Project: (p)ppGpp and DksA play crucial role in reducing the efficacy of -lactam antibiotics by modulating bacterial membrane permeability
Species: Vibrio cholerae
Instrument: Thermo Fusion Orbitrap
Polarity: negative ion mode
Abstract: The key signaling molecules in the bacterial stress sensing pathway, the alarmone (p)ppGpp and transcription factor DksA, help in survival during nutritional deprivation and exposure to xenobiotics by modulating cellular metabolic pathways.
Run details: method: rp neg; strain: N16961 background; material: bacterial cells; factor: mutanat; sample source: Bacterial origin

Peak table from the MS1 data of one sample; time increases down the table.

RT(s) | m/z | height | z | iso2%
196 | 391.8880 | 4.7e3 | - | -
196 | 165.8943 | 4.4e3 | - | -
196 | 303.8962 | 3.9e3 | - | -
196 | 377.8440 | 3.2e3 | - | -
196 | 228.9635 | 3.0e3 | - | -
198 | 229.8743 | 3.0e4 | - | -
198 | 92.0076 | 1.2e4 | - | -
198 | 163.8468 | 1.1e4 | - | -
198 | 439.8886 | 9.4e3 | - | -
198 | 388.8914 | 7.1e3 | - | -
198 | 365.8890 | 4.6e3 | - | -
198 | 117.9357 | 4.5e3 | - | -
198 | 199.0976 | 3.8e3 | - | -
198 | 311.8520 | 3.0e3 | - | -
200 | 125.0354 | 4.9e3 | - | -
200 | 437.8488 | 4.0e3 | - | -
200 | 209.9268 | 3.5e3 | - | -
200 | 325.9064 | 2.9e3 | - | -
200 | 155.0712 | 2.7e3 | - | -
201 | 116.0351 | 2.9e4 | - | -
201 | 90.9927 | 1.5e4 | - | -
201 | 384.8624 | 4.0e3 | - | -
201 | 240.9288 | 3.8e3 | - | -
201 | 297.8618 | 3.4e3 | - | -
201 | 112.0402 | 3.2e3 | - | -
201 | 85.0293 | 3.1e3 | - | -
203 | 180.8996 | 1.6e4 | - | -
203 | 196.9439 | 6.4e3 | - | -
203 | 223.9021 | 4.7e3 | - | -
203 | 469.9133 | 4.0e3 | - | -
203 | 264.9346 | 3.9e3 | - | -
203 | 462.8787 | 3.3e3 | - | -
205 | 134.0471 | 3.3e4 | - | -
205 | 257.0781 | 2.7e4 | - | -
205 | 91.0142 | 1.4e4 | - | -
205 | 90.9934 | 1.3e4 | - | -
205 | 177.8447 | 4.4e3 | - | -
205 | 191.9312 | 4.0e3 | - | -
205 | 277.9067 | 3.4e3 | - | -
205 | 213.1133 | 3.3e3 | - | -
205 | 74.0245 | 3.3e3 | - | -
205 | 188.8613 | 3.1e3 | - | -
205 | 94.9948 | 2.6e3 | - | -
205 | 139.0148 | 2.3e3 | - | -
207 | 460.8559 | 7.5e3 | - | -
207 | 556.8162 | 4.8e3 | - | -
207 | 174.8871 | 3.5e3 | - | -
207 | 332.9221 | 3.4e3 | - | -
208 | 161.8498 | 1.2e4 | - | -
208 | 118.9323 | 5.2e3 | - | -
208 | 161.8756 | 4.0e3 | - | -
208 | 155.0348 | 3.6e3 | - | -
208 | 558.0649 | 3.6e3 | - | -
208 | 359.8711 | 3.3e3 | - | -
208 | 90.9518 | 3.0e3 | - | -
210 | 134.0470 | 3.0e4 | - | -
210 | 132.8677 | 2.9e4 | - | -
210 | 163.9413 | 1.9e4 | - | -
210 | 657.1333 | 5.7e3 | - | -
210 | 165.9291 | 3.5e3 | - | -
212 | 91.0147 | 9.2e3 | - | -
212 | 511.7925 | 4.7e3 | - | -
212 | 528.8434 | 4.4e3 | - | -
212 | 125.0243 | 4.3e3 | - | -
212 | 687.1077 | 2.8e3 | - | -
212 | 90.9526 | 2.8e3 | - | -
214 | 371.9012 | 2.5e4 | - | -
214 | 223.8395 | 9.4e3 | - | -
214 | 170.0458 | 6.8e3 | - | -
214 | 438.8738 | 4.2e3 | - | -
214 | 304.9140 | 4.1e3 | - | -
214 | 141.0192 | 3.2e3 | - | -
214 | 169.0869 | 3.0e3 | - | -
214 | 531.8838 | 3.0e3 | - | -
214 | 749.1325 | 2.7e3 | - | -
216 | 119.0348 | 8.6e3 | - | -
216 | 255.9220 | 5.4e3 | - | -
216 | 128.8779 | 3.1e3 | - | -
216 | 268.8481 | 3.0e3 | - | -
216 | 410.8124 | 2.8e3 | - | -
216 | 112.0038 | 2.4e3 | - | -
217 | 689.0882 | 1.4e4 | 1 | -
217 | 275.9062 | 1.1e4 | - | -
217 | 269.8452 | 9.9e3 | - | -
217 | 90.7736 | 4.5e3 | - | -
217 | 420.8688 | 3.8e3 | - | -
217 | 369.8439 | 3.4e3 | - | -
217 | 509.7962 | 3.3e3 | - | -
217 | 263.8897 | 2.4e3 | - | -
219 | 91.2350 | 7.3e3 | - | -
219 | 173.1182 | 4.5e3 | - | -
219 | 342.8252 | 4.2e3 | - | -
219 | 343.9063 | 4.1e3 | - | -
219 | 179.8418 | 3.8e3 | - | -
219 | 183.9130 | 3.4e3 | - | -
221 | 115.0398 | 2.5e4 | - | -
221 | 678.0959 | 2.2e4 | - | -
221 | 209.9491 | 1.4e4 | - | -
221 | 201.8020 | 5.0e3 | - | -
221 | 346.0560 | 4.9e3 | - | -
221 | 374.9068 | 4.6e3 | - | -
223 | 134.0471 | 3.3e4 | - | -
223 | 378.0979 | 1.3e4 | - | -
223 | 146.9613 | 1.3e4 | - | -
223 | 391.8969 | 3.3e3 | - | -
223 | 177.8447 | 3.3e3 | - | -
224 | 102.0195 | 2.6e4 | - | -
224 | 188.9331 | 7.6e3 | - | -
224 | 100.0038 | 5.7e3 | - | -
224 | 507.8761 | 4.8e3 | - | -
224 | 194.8557 | 3.9e3 | - | -
224 | 264.9347 | 3.7e3 | - | -
224 | 118.9322 | 3.4e3 | - | -
224 | 190.8883 | 3.1e3 | - | -
224 | 297.8618 | 3.0e3 | - | -
224 | 143.1076 | 3.0e3 | - | -
224 | 244.8846 | 2.7e3 | - | -
226 | 662.2168 | 1.7e4 | - | -
226 | 136.8630 | 8.3e3 | - | -
226 | 123.0086 | 6.7e3 | - | -
226 | 464.0983 | 5.1e3 | - | -
226 | 679.0992 | 5.0e3 | - | -
226 | 158.8466 | 4.8e3 | - | -
226 | 186.9339 | 4.3e3 | - | -
226 | 514.8935 | 3.9e3 | - | -
226 | 292.8701 | 3.7e3 | - | -
226 | 156.0301 | 3.6e3 | - | -
226 | 199.0976 | 3.6e3 | - | -
226 | 250.9210 | 3.4e3 | - | -
226 | 340.8997 | 3.3e3 | - | -
226 | 204.9246 | 2.9e3 | - | -
228 | 119.9074 | 8.2e3 | - | -
228 | 421.8838 | 7.5e3 | - | -
228 | 551.5842 | 6.1e3 | - | -
228 | 546.6088 | 4.6e3 | - | -
228 | 153.8998 | 4.4e3 | - | -
228 | 311.9438 | 4.2e3 | - | -
228 | 257.9548 | 3.6e3 | - | -
228 | 463.8962 | 3.1e3 | - | -
228 | 155.8655 | 2.9e3 | - | -
230 | 90.9957 | 1.1e4 | - | -
230 | 302.8989 | 7.6e3 | - | -
230 | 536.1191 | 5.3e3 | - | -
230 | 320.8865 | 4.3e3 | - | -
230 | 313.9380 | 3.9e3 | - | -
230 | 111.0085 | 3.7e3 | - | -
230 | 308.9163 | 3.2e3 | - | -
231 | 144.0665 | 1.5e4 | - | -
231 | 664.1183 | 6.2e3 | - | -
231 | 238.1086 | 6.0e3 | - | -
231 | 147.9701 | 2.8e3 | - | -
233 | 91.0145 | 1.2e4 | - | -
233 | 178.0873 | 6.3e3 | - | -
233 | 115.0147 | 4.6e3 | - | -
233 | 144.9432 | 4.4e3 | - | -
233 | 157.8629 | 4.3e3 | - | -
233 | 155.0713 | 4.0e3 | - | -
235 | 593.1564 | 1.5e4 | 2 | -
235 | 216.0514 | 3.1e3 | - | -
237 | 878.1758 | 2.7e4 | - | -
237 | 418.0596 | 2.3e4 | - | -
237 | 385.1078 | 7.4e3 | - | -
237 | 135.0311 | 6.6e3 | - | -
237 | 130.9575 | 3.4e3 | - | -
239 | 116.0351 | 3.1e4 | - | -
239 | 465.0398 | 1.3e4 | 2 | -
239 | 900.1575 | 1.3e4 | - | -
239 | 165.8439 | 2.4e3 | - | -
240 | 614.6524 | 1.0e4 | 2 | -
240 | 630.1171 | 9.1e3 | 2 | -
240 | 128.8779 | 3.4e3 | - | -
242 | 164.8360 | 2.1e4 | - | -
242 | 90.9928 | 1.3e4 | - | -
242 | 361.8724 | 5.2e3 | - | -
242 | 172.8320 | 3.7e3 | - | -
242 | 159.0073 | 3.5e3 | - | -
242 | 281.8540 | 3.3e3 | - | -
244 | 193.0354 | 4.9e3 | - | -
244 | 306.9243 | 4.0e3 | - | -
244 | 134.9878 | 3.7e3 | - | -
244 | 172.9579 | 3.2e3 | - | -
244 | 74.0246 | 3.2e3 | - | -
244 | 387.8761 | 3.1e3 | - | -
244 | 233.9469 | 2.8e3 | - | -
246 | 134.0471 | 2.8e4 | - | -
246 | 478.1139 | 1.1e4 | - | -
246 | 136.8628 | 8.1e3 | - | -
246 | 402.9950 | 4.1e3 | - | -
246 | 528.8433 | 3.6e3 | - | -
247 | 91.0138 | 1.5e4 | - | -
247 | 502.6318 | 4.9e3 | - | -
247 | 91.2346 | 4.7e3 | - | -
247 | 201.8892 | 4.1e3 | - | -
247 | 201.8021 | 3.5e3 | - | -
249 | 101.9336 | 4.2e3 | - | -
249 | 174.8290 | 4.2e3 | - | -
249 | 556.8162 | 4.0e3 | - | -
249 | 420.8690 | 4.0e3 | - | -
249 | 311.9438 | 3.9e3 | - | -
249 | 193.9520 | 3.9e3 | - | -
